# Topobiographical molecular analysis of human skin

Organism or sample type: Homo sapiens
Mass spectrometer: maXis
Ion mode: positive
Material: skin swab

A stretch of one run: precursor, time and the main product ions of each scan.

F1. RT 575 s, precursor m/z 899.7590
115.1107:419 117.0927:108 118.0941:105 173.1549:255 174.1601:168 175.1294:122 231.1962:171 233.1741:203 269.2482:108 283.2591:147 289.2376:199 311.2143:119 367.2624:119 482.3679:108 617.8475:105 895.6525:119 895.9017:108 896.6758:957 896.7673:203 897.1802:929 897.6805:999 898.1785:217

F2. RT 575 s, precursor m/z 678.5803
117.0875:21 173.1539:26 243.1005:24 255.2308:24 283.2646:91 337.1046:547 338.1060:102 339.1158:24 365.1353:999 366.1382:241 675.4718:31 675.5118:26 676.6099:52 676.9898:25

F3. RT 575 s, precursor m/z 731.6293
93.0671:90 137.1335:101 184.2115:105 253.8916:101 297.2793:140 309.2791:999 311.2962:98 415.3260:117 445.2665:133 515.2183:113 553.4987:117 589.5486:94 698.4974:152 698.9912:219 699.4971:144 728.6122:105 728.6519:144 728.8950:98 729.5294:160 729.6402:94 729.8884:101 731.6356:121

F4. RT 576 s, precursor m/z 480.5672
98.0757:433 112.0846:350 127.8813:416 133.0890:400 141.1135:999 142.1177:333 225.2076:366 227.2112:416 228.9439:316 233.1751:366 238.1227:350 239.1580:300 243.1440:450 256.2650:383 283.1687:316 285.2906:350 375.2961:416 462.4662:350 465.3784:333

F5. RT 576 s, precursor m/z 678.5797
283.2620:106 284.2652:38 309.2792:23 337.1047:512 338.1073:132 339.1043:22 365.1348:999 366.1401:277 367.1369:50 675.5065:34 675.6014:27 676.5009:37 676.6037:47 676.9931:37

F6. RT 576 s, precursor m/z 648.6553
105.0682:59 128.1422:35 146.1024:34 232.2288:38 255.2299:160 256.2344:91 279.2377:39 289.2368:35 292.1637:38 295.1574:35 295.1896:50 297.2746:39 309.2773:39 310.2774:41 331.2346:43 335.1786:43 337.1048:999 338.1073:182 645.4767:41 646.4683:64 646.5040:56 646.9935:35

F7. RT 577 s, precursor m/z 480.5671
102.0936:283 113.0951:270 116.1076:283 133.0875:554 139.1431:283 141.1114:999 189.1420:270 208.1821:283 226.2232:310 228.2312:270 237.2276:338 240.8951:270 243.9550:365 256.2640:634 296.3062:351 304.3033:270 313.0925:351 337.1045:283 418.3662:297 435.3693:324 436.3786:297 463.3751:297

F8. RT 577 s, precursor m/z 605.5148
117.0902:189 173.1548:170 231.1908:166 250.2561:409 255.2309:324 261.1082:147 262.2534:949 268.2627:231 269.7166:193 365.1340:999 590.5523:795 598.1132:204 598.4620:158 599.7713:336 600.1002:278 600.7689:189 602.4839:312 602.5494:231 602.9750:181 603.5021:270 603.7971:448 603.9662:154

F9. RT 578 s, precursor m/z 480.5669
97.1035:210 102.0891:412 112.0881:193 116.1049:368 132.9882:175 141.1135:999 153.0888:184 155.1796:201 168.0507:210 221.1385:184 228.2406:210 237.0716:193 239.1438:263 256.2603:683 259.9115:175 269.1308:236 283.1744:245 312.3228:377 350.2040:193 427.2424:193 477.3185:272 478.3008:184

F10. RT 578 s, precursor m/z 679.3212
163.0824:27 173.1560:54 255.2301:34 269.2511:41 283.2631:84 284.2625:62 289.2336:31 310.2741:35 324.2840:30 337.1044:463 338.1070:227 365.1354:999 366.1388:265 367.1385:73 368.1461:36 439.1970:37 660.5913:29 675.9782:36 676.5298:42 676.6091:76 677.4747:30 677.6165:55

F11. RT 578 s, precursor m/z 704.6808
113.0572:49 115.1118:66 121.0999:44 163.0725:109 173.1529:69 185.1302:44 214.1613:86 243.1791:57 251.1618:45 252.1552:47 269.2472:57 269.7249:47 281.2419:168 283.2678:71 309.2756:272 365.1364:999 366.1399:405 641.4305:45 700.4874:45 701.5193:55 702.4980:54 702.6213:123

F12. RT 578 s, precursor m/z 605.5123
245.2219:191 250.2528:218 255.2335:176 262.2547:999 263.2548:149 269.7161:165 280.2647:214 322.9105:195 327.2876:142 365.1363:659 366.1370:249 590.5500:911 591.5516:256 598.4574:184 598.7997:180 599.1230:153 599.7714:299 600.1038:153 602.4756:165 602.5493:318 603.4801:475 603.7912:283

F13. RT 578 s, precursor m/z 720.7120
115.1129:101 147.0871:78 177.0966:78 195.1281:94 214.1515:88 243.1658:78 261.2194:127 269.2450:94 283.2624:999 284.2670:163 299.2400:78 307.2645:153 308.2631:124 309.2765:114 327.7583:81 381.1074:124 421.3555:137 608.4340:81 683.5869:85 717.5227:124 718.6244:257 718.8220:81

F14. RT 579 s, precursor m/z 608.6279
115.1114:118 119.0840:118 173.1528:184 174.1531:125 214.1544:215 231.1970:193 233.1733:202 256.2311:131 262.2528:405 263.2570:165 272.7000:137 283.2628:227 301.2218:137 330.7372:149 347.2788:177 560.5441:162 561.5286:128 572.5334:361 573.5441:165 590.5515:999 591.5580:149 592.5640:149

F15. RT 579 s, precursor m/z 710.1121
95.0843:28 161.1407:23 227.1965:30 309.2791:395 310.2805:65 335.2942:21 365.1355:999 366.1381:257 367.1361:94 707.4783:21 707.5799:57 708.0313:28 708.5432:46 708.5826:57

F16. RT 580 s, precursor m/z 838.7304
79.8718:294 115.1132:348 117.0894:401 152.1138:214 173.1526:303 174.1545:223 227.2014:616 231.1936:375 232.1927:214 243.0915:232 269.2479:669 296.2895:223 309.2765:999 310.2787:393 311.2955:294 353.3030:285 711.9937:232 755.5344:285 834.6990:607 835.2108:241 835.7133:847 836.7169:731

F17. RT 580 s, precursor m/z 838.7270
115.1121:386 117.0911:354 173.1526:240 175.1301:424 227.1967:240 228.2006:196 269.2452:202 283.2592:240 309.2774:999 310.2812:329 337.3019:164 824.2578:171 832.6304:164 834.7029:702 835.1384:164 835.2602:183 835.5668:247 835.7015:695 836.6168:209 836.7050:493 836.7747:335 836.9390:164

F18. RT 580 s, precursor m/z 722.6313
80.9326:68 141.1179:128 185.0761:65 233.1795:126 281.2458:75 283.2625:999 284.2640:233 285.2677:86 309.2774:77 381.1050:70 423.2790:77 587.4615:84 690.5793:91 714.0234:79 715.0388:82 718.6324:68 719.5004:70 719.8616:107 720.0204:138 720.4927:79 720.6321:934 722.6302:128

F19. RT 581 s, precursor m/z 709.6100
134.0887:20 151.1099:32 219.1294:20 243.0984:27 255.2323:21 269.2442:25 309.2785:261 310.2847:83 354.3190:21 365.1355:999 366.1396:282 367.1423:92 368.1392:26 395.2452:22 705.5986:23 706.5863:23 707.5452:66 707.5698:43 707.5814:29

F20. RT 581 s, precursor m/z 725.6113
115.1110:133 173.1525:100 231.1956:60 271.2421:50 283.2635:150 298.7415:75 309.2752:53 330.2369:50 365.1406:52 487.3253:85 679.4661:50 714.0417:87 714.5353:88 715.0444:83 717.5039:58 722.5502:999 722.6332:57 723.0533:796 723.1487:58 723.5511:449 723.6637:83 724.0588:167

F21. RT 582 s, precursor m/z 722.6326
115.1107:156 117.0902:187 118.0908:81 173.1530:313 231.1926:162 233.1722:106 269.7183:98 283.2618:999 284.2645:455 291.2211:118 365.1322:77 381.1133:106 411.3550:81 714.0404:181 714.5408:173 715.0402:120 719.6218:132 720.2126:85 720.4783:95 720.5178:132 720.6314:883 722.6380:152

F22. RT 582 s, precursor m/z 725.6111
101.0957:60 115.1120:145 117.0911:74 173.1533:155 231.1969:82 233.1727:107 255.2283:58 283.2679:94 299.2401:66 337.1039:70 371.2388:54 381.1059:68 714.0415:73 714.5441:65 721.6392:60 722.0414:69 722.5501:999 722.6309:72 723.0504:824 723.5542:619 723.9011:58 724.0555:285

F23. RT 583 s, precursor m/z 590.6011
133.0818:125 133.1051:165 199.1664:137 200.1717:97 215.1828:101 227.1982:334 250.2424:101 255.2308:999 256.2334:246 257.2526:109 269.2372:101 277.1354:97 283.2631:314 333.3080:117 337.1014:149 389.3226:113 437.8533:105 573.5040:193 573.5392:105 574.5189:101 582.0991:109 588.4077:109

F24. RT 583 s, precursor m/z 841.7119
115.0745:53 115.1119:110 117.0909:177 173.1544:155 227.2016:108 228.1985:53 231.1939:110 233.1733:97 269.2508:86 269.7150:95 283.2615:57 365.1317:75 422.3494:51 464.3842:53 487.3050:64 736.5275:55 775.5755:64 837.6163:51 838.6315:725 839.1368:999 839.6396:840 840.1458:281

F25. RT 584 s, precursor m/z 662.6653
117.0899:114 121.1022:110 185.1317:126 227.2008:278 243.1736:126 255.2312:312 257.2556:143 269.2474:139 269.7159:110 281.2462:169 283.2615:999 284.2655:253 298.7360:114 309.2746:164 323.2177:110 363.2135:135 388.2873:110 426.3056:114 646.5587:126 659.5100:122 659.6117:126 660.5793:249

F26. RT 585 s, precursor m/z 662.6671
109.0978:124 200.1706:91 204.1397:91 214.1485:85 227.1998:127 233.1751:85 244.1682:88 255.2305:433 256.2371:218 257.2366:133 269.2372:114 281.2504:104 282.2439:98 283.2619:999 284.2698:172 298.7461:130 303.2310:88 418.6632:88 643.4661:98 645.5642:150 659.5325:185 660.5724:329

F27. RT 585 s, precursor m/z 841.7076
115.1102:71 117.0909:128 173.1527:316 227.2008:75 231.1946:77 233.1758:52 243.1762:66 269.2437:90 269.7119:49 291.2133:48 347.2805:59 349.2538:63 429.2845:52 728.5187:55 830.1224:45 838.1414:51 838.6338:653 838.9792:66 839.1359:999 839.5515:45 839.6404:573 840.1321:299

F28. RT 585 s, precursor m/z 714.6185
115.1144:419 117.0913:284 173.1542:999 177.0917:296 231.1954:728 233.1823:425 234.1812:380 269.7234:625 272.1938:258 281.2443:200 289.2352:213 298.7354:238 299.2351:226 301.2185:296 323.2545:219 324.2551:245 327.7684:213 385.7994:200 710.5241:232 711.5534:503 712.5150:271 713.0314:251

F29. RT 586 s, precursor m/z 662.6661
173.1542:108 175.0899:87 214.1502:74 226.1828:105 227.2004:244 231.2081:110 253.2077:121 255.2319:265 269.2495:190 281.2471:195 282.2510:87 283.2631:999 284.2645:131 301.2751:105 311.2898:80 460.3693:74 645.5569:82 647.5552:98 659.4820:139 659.6031:77 660.5792:331 660.9776:87

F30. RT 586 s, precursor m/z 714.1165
117.0896:267 173.1522:999 175.1305:279 231.1949:348 250.1993:209 269.7177:296 290.7166:203 298.7349:430 299.2417:244 307.2685:186 309.2771:331 311.2940:227 323.2571:215 327.7636:244 343.2252:192 348.2680:186 405.3202:261 560.9425:261 710.5775:192 710.6220:244 711.5311:250 712.5380:314

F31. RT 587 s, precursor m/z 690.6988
109.1029:94 191.1270:87 253.1760:94 255.1699:127 255.2304:845 256.2331:120 257.2441:110 269.2505:177 283.2607:210 295.2688:94 309.2803:999 310.2806:187 342.7354:87 353.3027:110 570.3823:107 675.4683:87 687.5189:344 688.0187:220 688.3257:87 688.5215:224 688.6251:167 689.0289:134

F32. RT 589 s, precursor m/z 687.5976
133.1027:65 135.1151:82 250.1823:65 255.2319:271 282.2776:80 283.2598:89 284.2651:77 295.2651:94 297.2708:80 303.2809:65 309.2785:999 310.2807:261 351.2275:67 401.2250:82 549.4405:87 560.5088:94 684.0108:75 684.4784:77 685.5101:164 685.5878:80 685.6299:87 686.0138:67

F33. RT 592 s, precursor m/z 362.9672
105.0325:319 106.0376:184 107.9691:74 135.1224:98 158.9575:127 158.9750:131 163.0755:999 164.0771:520 165.0857:78 194.8868:102 204.9989:94 222.1185:102 226.9527:151 243.0950:98 267.7108:86 273.8784:90 295.7321:78 303.0220:94 360.2021:94

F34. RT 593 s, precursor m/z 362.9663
105.0324:721 106.0357:128 141.1133:112 158.9619:176 163.0740:999 164.0753:748 164.1175:102 225.1691:123 226.9495:107 227.9644:171 290.8863:139 360.3604:107

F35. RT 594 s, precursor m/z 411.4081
107.0505:406 107.9643:389 123.1216:389 129.9901:491 133.0616:406 135.1178:423 146.1266:389 158.0987:372 158.9674:474 191.0695:339 243.9355:339 260.9352:356 275.2760:999 327.0147:356 408.4984:474 409.3729:237

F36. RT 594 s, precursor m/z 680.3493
133.0891:33 163.1409:35 255.2336:33 268.3096:35 271.1211:37 284.2606:33 288.3452:37 309.8786:37 329.6664:33 337.1023:559 338.1113:145 339.1101:41 345.9863:35 365.1355:999 366.1409:298 367.1410:120 402.9395:35 429.8357:35 532.8510:38 625.3929:40 641.5063:43 654.3768:35

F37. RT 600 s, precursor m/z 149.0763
88.9812:200 90.8989:200 96.9644:310 104.0091:200 105.0331:999 106.0385:190 113.9600:190 114.9657:240 124.9680:260 130.9686:220 131.9765:200 132.0040:240 139.0072:230 146.9833:210
